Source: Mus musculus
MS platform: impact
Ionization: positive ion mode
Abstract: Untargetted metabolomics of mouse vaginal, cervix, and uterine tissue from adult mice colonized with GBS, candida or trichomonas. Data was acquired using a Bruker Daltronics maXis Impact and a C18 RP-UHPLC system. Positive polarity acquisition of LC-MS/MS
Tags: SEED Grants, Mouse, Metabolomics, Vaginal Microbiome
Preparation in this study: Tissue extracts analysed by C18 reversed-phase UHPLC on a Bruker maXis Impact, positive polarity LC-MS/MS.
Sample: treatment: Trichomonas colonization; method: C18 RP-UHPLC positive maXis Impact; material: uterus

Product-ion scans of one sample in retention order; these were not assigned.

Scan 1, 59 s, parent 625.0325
  Peak m/z  Rel. Int.
---------------------
  477.9892          4
  540.0056         10
  558.0164          3
  622.0292        100
  623.0322         17

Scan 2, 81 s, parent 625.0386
  Peak m/z  Rel. Int.
---------------------
  475.9942          2
  477.9889          4
  540.0051         10
  558.0168          4
  622.0289        100
  623.0316         17

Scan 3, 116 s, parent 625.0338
  Peak m/z  Rel. Int.
---------------------
  475.9934          2
  477.9886          4
  540.0061         10
  558.0163          4
  622.0291        100
  623.0319         17

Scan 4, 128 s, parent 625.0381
  Peak m/z  Rel. Int.
---------------------
  475.9942          2
  477.9894          4
  540.0059         10
  558.0173          4
  622.0291        100
  623.0319         17

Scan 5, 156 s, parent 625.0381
  Peak m/z  Rel. Int.
---------------------
  393.9708          2
  477.9904          3
  540.0065         10
  558.0174          3
  622.0291        100
  623.0318         18

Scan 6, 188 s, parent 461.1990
  Peak m/z  Rel. Int.
---------------------
  133.0879          2
  139.1119          5
  162.0213          3
  177.0307          3
  179.0476          3
  196.1152          2
  308.0871          2
  459.1843         32
  461.1990        100

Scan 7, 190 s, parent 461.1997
  Peak m/z  Rel. Int.
---------------------
  120.0808          3
  162.0226          6
  179.0494          3
  459.1839         26
  461.1991        100

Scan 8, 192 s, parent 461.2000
  Peak m/z  Rel. Int.
---------------------
  139.1127         10
  162.0237          6
  179.0492          8
  233.0576          3
  257.1006          3
  271.1178          3
  299.1443          4
  461.1994        100

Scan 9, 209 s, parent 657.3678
  Peak m/z  Rel. Int.
---------------------
  129.1028          2
  602.0236          2
  655.3111          2
  657.3679        100

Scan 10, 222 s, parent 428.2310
  Peak m/z  Rel. Int.
---------------------
   89.0609          7
  123.1154          8
  133.0863          7
  145.0505          4
  202.1064          6
  205.0931          6
  207.0543          7
  218.0991          6
  240.1067          4
  251.0821          9
  277.0903          4
  403.2100          4
  403.7148          4
  425.2236         29
  425.7293         11
  426.2224          8
  428.2308        100

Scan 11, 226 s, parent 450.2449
  Peak m/z  Rel. Int.
---------------------
   89.0591          5
  133.0853          7
  155.0706          4
  177.1095          4
  240.1138          4
  277.0967          5
  447.2321         20
  447.7422         14
  450.2444        100

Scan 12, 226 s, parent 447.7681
  Peak m/z  Rel. Int.
---------------------
  133.0860        100
  144.0798         55
  177.1130         83
  196.0914         55
  202.1084         73
  207.0576         49
  425.2318         51

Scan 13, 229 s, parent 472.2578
  Peak m/z  Rel. Int.
---------------------
   89.0575          4
  133.0881          6
  144.0785          4
  177.1093          8
  182.0269          6
  202.1051          6
  238.0913          5
  385.0521          4
  403.1931          4
  469.2437          8
  469.7531         12
  470.2456          8
  472.2609        100

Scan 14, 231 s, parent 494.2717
  Peak m/z  Rel. Int.
---------------------
   89.0609          7
  133.0865          5
  177.1150          5
  202.1073          6
  367.0440          4
  385.0421          9
  491.2592         18
  491.7671          9
  492.2639          5
  494.2728        100

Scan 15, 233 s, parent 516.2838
  Peak m/z  Rel. Int.
---------------------
   89.0623          5
  133.0863          6
  177.1165          7
  202.1049          3
  221.1385          3
  333.0620          6
  334.0677          3
  385.0477          5
  513.2800          8
  513.7770          4
  516.2849        100

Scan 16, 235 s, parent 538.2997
  Peak m/z  Rel. Int.
---------------------
   89.0604          4
  133.0845          4
  166.0912          3
  202.1102          3
  535.2429          4
  535.2940          8
  535.7924          4
  536.2801          5
  538.2982        100

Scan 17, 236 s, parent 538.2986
  Peak m/z  Rel. Int.
---------------------
   89.0591         11
  133.0868         11
  177.1144          7
  184.0720          7
  403.1743          5
  520.2601          5
  535.2460          6
  535.2910         10
  536.2649          6
  538.3017        100

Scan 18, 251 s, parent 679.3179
  Peak m/z  Rel. Int.
---------------------
  129.1033          3
  679.3156        100

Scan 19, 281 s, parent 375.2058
  Peak m/z  Rel. Int.
---------------------
  135.0659          5
  245.1278          2
  331.2159          2
  373.1895         20
  375.2043        100

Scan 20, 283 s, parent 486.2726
  Peak m/z  Rel. Int.
---------------------
  232.1178          4
  428.8586          4
  484.2613         13
  486.2726        100

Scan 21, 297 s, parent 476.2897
  Peak m/z  Rel. Int.
---------------------
   81.0700          4
  474.2721         11
  476.2893        100

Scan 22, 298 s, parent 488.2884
  Peak m/z  Rel. Int.
---------------------
  486.2698         11
  488.2890        100

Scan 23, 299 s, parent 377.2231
  Peak m/z  Rel. Int.
---------------------
  145.0464          2
  375.2055         11
  377.2212        100

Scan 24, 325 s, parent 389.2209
  Peak m/z  Rel. Int.
---------------------
  387.2041          1
  389.2200        100

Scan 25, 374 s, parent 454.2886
  Peak m/z  Rel. Int.
---------------------
   71.0857          2
   95.0860          3
  109.1028          4
  184.0745          2
  239.2377          5
  255.1909          2
  255.2331         50
  256.2365         11
  257.2482          9
  275.2592          3
  280.2652          7
  282.2815          6
  311.2578         17
  312.2632          3
  313.2752        100
  314.2788         24
  315.2817          3
  454.2940          3

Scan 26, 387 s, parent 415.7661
  Peak m/z  Rel. Int.
---------------------
   86.0978         13
  104.1079         48
  112.9913         17
  125.0003         11
  131.0027         10
  149.0129         15
  158.0383         13
  167.0455         23
  184.0737        100
  185.0783         12
  198.9699         16
  210.9677         19
  216.9811         16
  228.9772         17
  240.0981         12
  254.9929         10
  258.0413         15
  268.1508         20
  277.1558         12
  296.0565         10
  313.2044         15
  314.0659         12
  317.1839         11
  331.2164         27
  335.1925         53
  353.2026         50
  354.2047         15
  413.2290         23

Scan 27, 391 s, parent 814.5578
  Peak m/z  Rel. Int.
---------------------
  104.1074         20
  184.0741         56
  185.0777          5
  459.1805          2
  459.2501         43
  460.2532         10
  461.2541          2
  475.2136          8
  518.3209        100
  519.2604          3
  519.3260         27
  520.3232          4
  524.2685          2
  627.5312          4
  629.5493          2

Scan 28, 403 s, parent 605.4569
  Peak m/z  Rel. Int.
---------------------
   81.0705         10
   93.0705         11
   95.0857          9
  105.0700         10
  107.0861         10
  119.0863         12
  121.1014         12
  131.0855         16
  133.1016         11
  135.0806         10
  143.0866         12
  145.1015         15
  149.0965         11
  161.1321         11
  169.1023         12
  175.1490         11
  183.1174         10
  184.0728         16
  187.1493         10
  189.1643         10
  303.2329         21
  342.3110         16
  367.2625          9
  477.3752         10
  493.3334          9
  569.4391          9
  587.4470          9
  605.4565        100

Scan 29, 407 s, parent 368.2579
  Peak m/z  Rel. Int.
---------------------
   91.0540          5
  105.0715          6
  122.0968          4
  131.0855          4
  157.1033          7
  174.1295          6
  184.0745          6
  186.1327          5
  269.2474          9
  324.3238          5
  366.2077          6
  368.2593        100

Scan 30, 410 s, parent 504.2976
  Peak m/z  Rel. Int.
---------------------
  102.0916         10
  104.1077          3
  184.0728          4
  222.0422          2
  283.2639        100
  284.2670         22
  341.3067          3
  380.3160          6
  461.2661          2
  504.2986         27

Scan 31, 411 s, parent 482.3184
  Peak m/z  Rel. Int.
---------------------
  244.0857          3
  283.2640        100
  284.2675         21
  285.2726          2
  341.3062         17
  342.3098          4
  482.3160          3

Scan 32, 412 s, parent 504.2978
  Peak m/z  Rel. Int.
---------------------
  102.0911         10
  120.9668          3
  142.0842          2
  184.0736          3
  222.0409          2
  283.2636        100
  284.2674         22
  285.2725          2
  341.3073          6
  380.3124          7
  461.2642          2
  504.2971         26

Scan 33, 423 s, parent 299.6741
  Peak m/z  Rel. Int.
---------------------
   71.0719         10
   86.0979         19
  104.1080         44
  112.9927         19
  118.9203         10
  124.9997         26
  131.0016         20
  136.9320         51
  139.0296          7
  148.0371          8
  149.0113         18
  154.9419         35
  158.0403         11
  162.9458          8
  163.0161          8
  167.0227          9
  172.9529         36
  180.9594         28
  181.9651          8
  184.0748        100
  190.9621         28
  192.9598         10
  198.9682         21
  210.9683         28
  216.9771         32
  228.9785         30
  246.9883         13

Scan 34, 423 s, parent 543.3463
  Peak m/z  Rel. Int.
---------------------
   86.0973          4
  104.1074         30
  146.9824         18
  184.0743          4
  341.3070         18
  342.3151          2
  487.2807        100
  488.2831         16
  506.3585          2

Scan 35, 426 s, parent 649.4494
  Peak m/z  Rel. Int.
---------------------
   86.0979          2
  104.1093          3
  125.0015          3
  184.0739        100
  185.0765          6
  646.4085          7
  647.4107          3
  649.4507         74

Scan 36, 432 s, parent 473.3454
  Peak m/z  Rel. Int.
---------------------
  184.0757         17
  369.2080          4
  387.2226          6
  473.3456        100

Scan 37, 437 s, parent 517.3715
  Peak m/z  Rel. Int.
---------------------
  102.0916          4
  116.1059          4
  184.0733         12
  283.2661         15
  297.2793         27
  298.2818          8
  517.3713        100

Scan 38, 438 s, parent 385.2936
  Peak m/z  Rel. Int.
---------------------
  129.0750          5
  157.1017          5
  184.0723          5
  283.2639         34
  284.2674         17
  297.2789         23
  385.2927        100

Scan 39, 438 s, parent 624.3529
  Peak m/z  Rel. Int.
---------------------
  477.9892          4
  540.0066         10
  558.0170          3
  622.0299        100

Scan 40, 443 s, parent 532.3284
  Peak m/z  Rel. Int.
---------------------
  102.0916          9
  142.0859          4
  184.0690          4
  311.2964        100
  312.2992         33
  313.3111          3
  408.3439         11
  409.3449          4
  532.3282         33

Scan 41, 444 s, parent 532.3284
  Peak m/z  Rel. Int.
---------------------
  102.0916          7
  184.0726          8
  311.2963        100
  312.2987         28
  408.3431          8
  409.3551          4
  461.2513          3
  532.3287         28

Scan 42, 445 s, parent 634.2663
  Peak m/z  Rel. Int.
---------------------
   81.0339          2
   83.0882          2
  142.9404          4
  180.1025          2
  184.0737         33
  197.0800          9
  204.0317         15
  205.0366          3
  294.3197          2
  311.2306          2
  311.2948        100
  312.2997         19
  313.2955          3
  341.3013          4
  368.3538         16
  369.3587          6
  392.2925          4
  447.3087          2
  453.3554          8
  477.3556         10
  478.3653          2
  491.3864          2
  493.3518          3
  497.3825          6
  510.2842         46
  511.2924         12
  512.2892          4
  634.2665         41

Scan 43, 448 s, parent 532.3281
  Peak m/z  Rel. Int.
---------------------
  102.0919         11
  311.2956        100
  312.2986         24
  313.3010          2
  408.3457          8
  409.3468          2
  532.3291         35

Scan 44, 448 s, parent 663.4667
  Peak m/z  Rel. Int.
---------------------
  109.1007          1
  133.0668          1
  141.0557          1
  184.0736         21
  185.0769          1
  204.0344          1
  273.1332          1
  311.2974          2
  341.3087          3
  354.3020          1
  368.3520          1
  475.3437          1
  477.3585          4
  478.3571          1
  479.3770          1
  481.3492          2
  483.3688          1
  504.2687          1
  510.3478          1
  532.3323          1
  663.4664        100

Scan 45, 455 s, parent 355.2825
  Peak m/z  Rel. Int.
---------------------
  184.0748         12
  185.0806          3
  264.2711          4
  265.2745          6
  317.1840          4
  355.2831        100

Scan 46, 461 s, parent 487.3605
  Peak m/z  Rel. Int.
---------------------
   86.0982          5
  184.0729         13
  485.1171          8
  487.3639        100

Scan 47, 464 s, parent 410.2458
  Peak m/z  Rel. Int.
---------------------
  311.2951        100
  312.2969         15
  337.2057          3
  410.2446          6

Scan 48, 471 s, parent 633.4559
  Peak m/z  Rel. Int.
---------------------
  184.0715          5
  226.9529          2
  311.2900          2
  341.3088          1
  353.2652          2
  493.3936          1
  510.2856          2
  633.4556        100

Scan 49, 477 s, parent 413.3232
  Peak m/z  Rel. Int.
---------------------
  184.0739          2
  311.2956        100
  312.2983         17
  313.3010          4
  413.3237         59

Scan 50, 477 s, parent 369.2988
  Peak m/z  Rel. Int.
---------------------
  311.2932         12
  369.2968        100

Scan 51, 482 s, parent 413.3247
  Peak m/z  Rel. Int.
---------------------
  132.1014          3
  184.0735          3
  311.2945         86
  312.2962         19
  313.3076          2
  337.2053          3
  371.2677          3
  413.3246        100
